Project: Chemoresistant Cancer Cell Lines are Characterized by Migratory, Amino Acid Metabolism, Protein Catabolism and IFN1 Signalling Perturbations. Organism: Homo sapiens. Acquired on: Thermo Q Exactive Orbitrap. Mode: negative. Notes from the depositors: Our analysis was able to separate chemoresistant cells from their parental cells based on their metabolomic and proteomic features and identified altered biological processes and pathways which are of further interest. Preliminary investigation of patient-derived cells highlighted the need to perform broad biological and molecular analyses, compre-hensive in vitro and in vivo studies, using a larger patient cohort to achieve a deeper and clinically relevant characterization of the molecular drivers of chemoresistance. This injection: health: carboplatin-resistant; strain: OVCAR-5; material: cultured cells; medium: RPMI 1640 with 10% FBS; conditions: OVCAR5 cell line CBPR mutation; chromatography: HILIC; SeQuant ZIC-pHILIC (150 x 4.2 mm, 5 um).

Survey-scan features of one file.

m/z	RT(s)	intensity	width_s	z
283.2640	981	3.9e5	122	-
272.9604	982	6.3e5	11	-
162.9740	982	3.9e5	6	-
188.9527	982	3.4e5	15	-
178.9629	982	2.6e5	6	-
188.9567	983	4.5e5	15	-
312.9520	983	3.7e5	12	-
188.9674	983	3.5e5	6	-
116.0715	984	5.6e5	256	-
146.0538	984	3.4e5	15	-
286.8748	984	2.6e5	11	-
103.0035	986	3.3e5	12	-
268.9092	986	2.2e5	5	-
738.7643	986	3.7e5	8	-
203.8677	986	2.9e5	13	-
677.4961	986	2.5e5	5	-
308.8640	987	2.6e5	12	-
205.8663	987	2.3e5	24	-
168.9904	988	4.0e5	10	-
134.8498	988	2.3e5	8	-
162.9843	989	2.6e5	7	-
118.8967	990	2.1e6	265	-
228.9694	991	4.1e5	9	-
100.9970	991	4.1e5	15	-
134.8832	991	3.6e5	11	-
134.8451	991	3.1e5	5	-
661.7741	991	3.0e5	5	-
134.8541	991	3.0e5	7	-
132.8849	991	2.7e5	14	-
122.9825	991	2.6e5	13	-
157.1230	991	2.2e5	25	-
301.7669	992	6.6e5	36	-
133.0308	992	5.2e5	14	-
330.9129	992	3.2e5	15	-
328.0578	992	2.8e5	42	-
223.8097	992	2.5e5	11	-
344.8755	992	2.3e5	5	-
334.8742	994	2.8e5	7	-
406.9166	994	2.7e5	8	-
366.9238	995	3.1e5	11	-
359.8926	995	2.7e5	9	-
303.7649	996	8.2e5	105	-
132.9953	996	6.9e5	6	-
260.0230	996	6.7e5	14	-
133.0277	996	5.5e5	10	-
472.6302	996	4.1e5	5	-
588.0316	996	3.8e5	13	-
321.8430	996	3.6e5	10	-
319.8449	996	2.9e5	8	-
194.9884	996	1.9e6	11	-
260.9600	996	1.4e6	11	-
472.8887	996	5.0e5	8	-
136.9854	996	4.9e5	10	-
383.8955	996	4.0e5	11	-
234.9074	996	2.8e5	11	-
420.9566	996	2.4e5	12	-
230.9123	997	1.8e6	13	-
232.9100	997	1.5e6	11	-
300.9528	997	7.0e5	10	-
630.9926	997	5.5e5	15	-
399.6653	997	4.9e5	48	-
350.9102	997	3.3e5	12	-
114.0558	997	2.2e5	27	-
282.0200	998	1.2e6	11	-
609.0097	998	8.5e5	13	-
671.0110	998	4.2e5	14	-
134.8539	998	2.9e5	8	-
587.0286	999	2.1e6	15	-
96.9354	999	4.1e5	24	-
252.9729	999	2.3e5	7	-
474.6277	1000	5.1e5	52	-
218.8278	1000	3.5e5	64	-
216.9961	1000	3.5e5	11	-
323.6940	1000	2.5e5	34	-
311.0968	1000	2.2e5	10	-
216.8300	1001	2.3e6	106	-
316.7260	1001	2.1e6	105	-
100.9744	1001	2.5e5	12	-
318.7238	1002	4.9e5	64	-
289.1150	1002	4.6e5	11	-
134.8758	1002	3.5e5	33	-
401.6630	1003	1.3e6	60	-
492.5936	1003	3.1e5	18	-
389.6909	1003	3.0e5	23	-
407.6568	1003	2.7e5	18	-
313.7337	1003	2.5e5	26	-
224.8018	1006	2.8e5	22	-
134.8793	1006	2.3e5	16	-
403.6608	1006	1.2e6	61	-
116.0068	1006	4.4e5	19	-
718.7590	1006	3.3e5	6	-
134.8736	1006	2.4e5	21	-
405.6586	1007	7.1e5	71	-
229.7905	1007	3.5e5	102	-
283.8007	1011	2.7e5	40	-
271.9998	1012	4.2e5	18	-
221.0599	1013	2.3e5	11	-
402.9945	1015	3.4e5	15	-
95.9800	1017	2.3e5	6	-
330.6620	1018	8.2e5	27	-
275.0882	1018	7.0e5	12	-
189.0515	1018	6.3e5	11	-
134.8551	1018	2.4e5	25	-
259.0221	1019	9.1e5	15	-
328.6644	1019	3.2e5	23	-
332.6595	1020	8.4e5	24	-
334.6572	1021	6.4e5	20	-
165.0191	1022	2.9e5	14	-
472.8200	1022	2.8e5	9	-
194.9461	1022	2.4e5	50	-
336.6545	1026	2.3e5	21	-
128.0351	1027	3.4e5	103	-
94.9804	1028	2.6e6	31	-
303.0830	1028	1.1e6	12	1
219.5623	1028	3.0e5	17	-
476.6259	1028	2.7e5	60	-
249.7815	1028	2.6e5	49	-
514.3264	1029	1.0e6	62	-
440.1314	1029	3.1e5	18	1
251.9602	1031	5.1e5	18	-
320.9963	1031	3.4e5	17	-
342.9781	1031	2.9e5	13	-
205.8119	1031	2.3e5	6	-
285.0202	1032	4.5e5	16	-
253.9578	1032	4.2e5	17	-
381.6991	1034	1.6e6	189	-
219.0482	1034	5.1e5	12	-
242.0515	1034	4.4e5	16	-
634.1283	1034	4.2e5	13	1
87.0085	1034	3.0e5	15	-
256.2361	1034	2.6e5	59	-
201.0378	1035	2.1e6	13	1
161.0453	1035	1.3e6	12	1
387.6931	1035	1.2e6	178	-
241.0302	1035	8.9e5	13	-
299.0145	1035	8.2e5	14	-
245.0274	1035	4.8e5	13	-
337.0240	1035	3.4e5	12	2
283.0297	1035	2.3e5	9	-
263.0381	1036	2.4e6	14	1
215.0325	1036	1.6e6	11	1
278.9518	1036	6.5e5	16	-
336.0253	1036	4.3e5	14	2
614.1438	1036	2.9e5	12	-
695.0395	1036	2.8e5	11	-
677.0493	1037	8.5e5	15	1
487.3050	1037	6.6e5	22	-
489.3025	1037	2.7e5	21	-
338.0232	1037	2.3e5	10	-
673.0577	1037	2.1e6	14	1
451.3280	1037	2.0e6	217	1
633.1256	1037	1.3e6	15	-
305.5698	1037	8.7e5	14	-
154.0619	1037	8.2e5	16	1
276.9541	1037	8.1e5	17	-
739.4963	1037	6.4e5	207	-
277.0326	1037	6.3e5	10	-
367.1046	1037	3.9e5	9	-
655.1077	1037	3.9e5	14	1
426.0217	1037	2.8e5	27	-
697.0383	1037	2.6e5	11	1
195.0507	1037	2.4e5	15	-
672.0574	1038	7.8e5	18	-
335.5253	1038	2.2e5	21	-
175.0358	1039	1.2e6	10	-
306.0764	1039	1.0e6	88	1
371.5378	1039	3.5e5	17	-
338.0661	1039	2.9e5	10	-
513.3284	1040	1.4e6	221	-
371.2180	1040	9.0e5	63	1
132.0300	1040	5.5e5	10	-
506.9904	1040	3.0e5	32	-
740.4972	1041	4.6e5	26	-
300.7583	1041	3.8e5	143	-
295.7682	1042	4.4e5	162	-
515.3288	1042	2.7e5	56	-
744.0834	1044	2.9e5	16	-
587.2009	1046	2.4e5	13	-
178.0506	1047	2.4e5	15	-
289.0676	1048	2.8e5	12	-
264.9081	1048	3.1e5	27	-
505.9874	1049	1.5e6	63	-
184.9853	1049	3.3e5	24	-
224.9155	1052	5.2e5	31	-
159.8866	1053	3.2e5	40	-
527.9608	1053	2.7e5	37	-
94.9804	1054	2.5e6	7	-
385.6951	1054	2.5e6	191	-
241.0116	1054	3.5e5	11	-
260.8919	1054	2.4e5	24	-
321.6960	1054	2.3e5	6	-
335.1569	1057	2.8e5	22	-
236.0231	1059	2.4e5	10	-
330.6620	1060	1.1e6	50	-
274.8006	1060	4.5e5	155	-
336.6545	1060	3.6e5	41	-
302.1466	1064	7.9e5	14	-
293.7698	1064	2.9e5	154	-
172.9576	1065	3.8e5	43	-
94.9804	1068	2.6e6	25	-
98.9336	1070	4.8e5	38	-
247.0568	1072	5.7e5	12	-
261.0725	1072	4.6e5	11	-
226.1641	1072	3.5e5	238	-
161.8843	1072	2.5e5	39	-
334.6571	1073	7.8e5	51	-
205.8116	1073	2.3e5	20	-
588.0742	1074	3.1e5	15	-
96.9354	1075	7.6e5	138	-
198.1054	1075	2.7e5	14	-
328.6643	1076	4.2e5	47	-
297.7659	1076	3.2e5	71	-
244.9053	1076	2.5e5	21	-
218.7929	1078	3.6e5	59	-
204.9130	1080	6.2e5	25	-
118.9333	1080	2.3e5	56	-
192.8787	1082	2.6e5	46	-
260.8795	1082	2.4e5	19	-
212.7999	1083	1.4e6	71	-
332.6594	1083	1.2e6	51	-
166.9748	1083	2.4e5	13	-
174.9182	1084	2.5e5	20	-
94.9804	1087	2.5e6	12	-
98.9336	1087	3.8e5	66	-
214.7976	1088	2.1e6	68	-
216.7952	1088	1.2e6	71	-
238.7561	1089	9.9e5	62	-
130.0871	1095	2.0e6	327	-
278.7970	1095	2.8e5	126	-
134.8758	1104	2.4e5	5	-
94.9804	1105	2.2e6	21	-
96.9598	1105	2.6e5	13	-
205.8117	1105	2.5e5	36	-
196.9255	1106	4.0e5	95	-
182.9310	1110	9.6e5	104	-
200.9416	1110	4.7e5	114	-
272.8380	1112	3.7e5	20	-
134.8544	1120	2.8e5	63	-
180.8126	1120	2.3e5	57	-
198.8647	1121	3.2e5	192	-
116.9690	1121	2.6e5	14	-
85.0292	1121	2.5e5	14	-
285.7990	1122	3.1e5	186	-
230.9732	1122	2.3e5	18	-
132.8779	1122	2.3e5	22	-
129.0191	1123	1.5e6	10	-
252.9325	1123	2.9e5	14	-
229.9786	1123	2.6e5	13	-
100.9644	1123	2.4e5	49	-
366.8869	1124	4.5e5	18	-
308.8992	1124	2.7e5	15	-
105.9356	1125	1.9e6	248	-
111.0085	1125	7.8e5	13	-
144.9542	1125	2.7e5	31	-
266.9312	1125	7.6e5	18	-
136.9132	1125	4.9e5	7	-
206.8361	1125	4.5e5	160	-
87.0084	1125	4.1e5	16	-
428.8874	1125	3.7e5	15	-
134.9252	1125	3.4e5	71	-
116.9496	1125	2.9e5	14	-
225.1605	1126	2.4e6	263	-
194.8682	1126	1.5e6	220	-
328.9311	1126	6.5e5	16	-
172.9170	1126	4.8e5	29	-
256.8541	1126	3.0e5	10	-
212.9887	1126	2.4e5	15	-
134.8830	1126	2.3e5	46	-
196.9161	1127	1.7e6	10	-
372.7830	1127	1.5e6	10	-
234.8717	1127	9.2e5	11	-
274.8246	1127	9.0e5	11	-
472.7396	1127	8.6e5	13	-
138.9413	1127	8.5e5	105	-
410.7388	1127	7.1e5	11	-
328.7934	1127	5.0e5	10	-
174.9081	1127	3.8e5	9	-
293.1756	1127	3.3e5	260	-
422.0866	1127	2.9e5	10	-
205.8660	1127	2.9e5	6	-
610.6536	1127	2.5e5	14	-
466.8432	1127	2.5e5	24	-
194.9272	1127	2.3e5	6	-
434.7853	1127	2.3e5	12	-
330.7922	1127	2.3e5	8	-
152.9263	1128	8.5e5	9	-
232.8828	1128	4.6e5	7	-
308.7943	1128	3.7e5	7	-
548.6533	1128	3.0e5	10	-
404.8432	1128	2.9e5	15	-
412.7386	1128	2.8e5	12	-
543.9430	1128	2.7e5	30	-
160.9352	1128	2.6e5	24	-
466.7071	1128	2.2e5	10	-
334.8276	1129	8.4e5	11	-
98.9557	1129	4.0e5	12	-
118.9417	1129	2.7e5	12	-
192.8798	1130	7.6e5	12	-
510.6970	1130	4.0e5	11	-
270.8386	1130	3.3e5	7	-
678.4992	1130	3.2e5	19	-
205.8519	1130	2.9e5	200	-
230.9990	1130	2.7e5	14	-
132.8780	1130	2.5e5	5	-
136.9138	1131	5.6e5	6	-
261.9087	1131	4.2e5	36	-
240.8566	1132	4.4e5	43	-
118.9636	1132	3.2e5	66	-
572.6985	1132	3.0e5	17	-
176.8170	1132	2.5e5	34	-
159.9651	1132	2.3e5	25	-
96.9694	1133	1.3e6	16	-
117.9628	1133	4.9e5	65	-
774.5991	1134	2.4e5	45	-
177.9312	1135	1.8e6	53	-
299.8645	1135	3.4e5	40	-
210.8816	1135	3.3e5	49	-
242.8946	1135	6.1e5	53	-
738.6400	1135	4.1e5	28	-
179.9292	1135	3.7e5	31	-
204.8379	1135	3.7e5	59	-
160.9716	1135	3.0e5	30	-
116.9733	1135	2.9e5	19	-
254.8719	1136	2.3e6	49	-
161.9524	1136	1.1e6	65	-
107.9338	1136	8.9e5	281	-
677.4954	1136	5.3e5	114	-
460.8173	1136	3.9e5	28	-
537.7309	1136	3.4e5	27	-
399.8208	1136	3.3e5	26	-
340.8136	1136	3.1e5	35	-
208.8334	1136	2.3e5	36	-
402.8145	1136	2.2e5	38	-
237.8642	1137	8.9e5	37	-
320.8428	1137	7.6e5	68	-
162.9535	1137	5.3e5	67	-
188.9804	1137	2.3e5	38	-
500.7718	1138	7.5e5	38	-
420.7995	1138	6.4e5	57	-
222.8849	1138	4.3e5	64	-
98.9489	1138	4.2e5	29	-
160.9353	1138	3.3e5	46	-
674.6409	1139	6.6e5	42	-
97.9836	1139	5.5e5	56	-
437.7758	1139	3.7e5	22	-
700.6844	1139	3.0e5	35	-
205.8118	1139	2.7e5	7	-
360.7974	1139	2.3e5	49	-
638.6833	1140	6.6e5	35	-
432.7371	1140	5.5e5	34	-
798.6410	1140	3.8e5	25	-
800.6403	1140	2.5e5	34	-
499.7763	1140	2.2e5	15	-
209.8274	1141	2.2e6	222	-
294.8247	1141	1.1e6	40	-
538.7274	1141	1.1e6	31	1
598.7299	1141	1.0e6	36	1
512.6838	1141	8.1e5	38	-
358.7985	1141	5.2e5	67	-
698.6864	1141	4.9e5	37	-
712.5986	1141	3.4e5	30	-
520.7555	1141	3.4e5	27	-
382.8432	1141	3.2e5	51	-
414.7649	1141	2.6e5	25	-
496.7115	1141	2.6e5	25	-
338.8148	1142	2.6e6	46	-
220.8868	1142	2.3e6	84	-
536.7289	1142	2.3e6	36	-
438.7712	1142	2.0e6	39	-
376.7705	1142	1.3e6	37	-
262.9029	1142	1.1e6	50	-
156.9133	1142	1.1e6	54	-
574.6851	1142	6.2e5	37	-
98.9666	1142	2.6e5	237	-
675.6419	1142	2.4e5	13	-
498.7733	1143	1.7e6	48	-
430.7385	1143	1.2e6	39	-
612.6419	1143	3.6e5	27	-
576.6836	1143	3.3e5	28	-
838.5958	1143	2.9e5	24	-
467.7738	1143	2.3e5	12	-
474.7284	1144	1.2e6	42	-
160.9630	1144	3.4e5	50	-
116.9678	1144	2.8e5	53	-
172.9256	1145	6.7e5	55	-
272.8381	1145	4.9e5	40	-
440.7703	1145	3.4e5	27	-
282.8874	1145	3.2e5	36	-
300.8590	1146	1.5e6	50	-
256.8696	1146	4.8e5	47	-
676.6394	1146	4.8e5	27	-
614.6388	1146	2.6e5	26	-
360.8614	1146	1.8e6	52	-
400.8152	1146	1.5e6	48	-
119.0014	1146	6.5e5	55	-
189.8644	1146	4.8e5	166	-
514.6826	1146	4.6e5	44	-
540.7268	1146	3.1e5	17	-
372.7929	1146	2.3e5	21	-
276.8532	1147	7.3e5	69	-
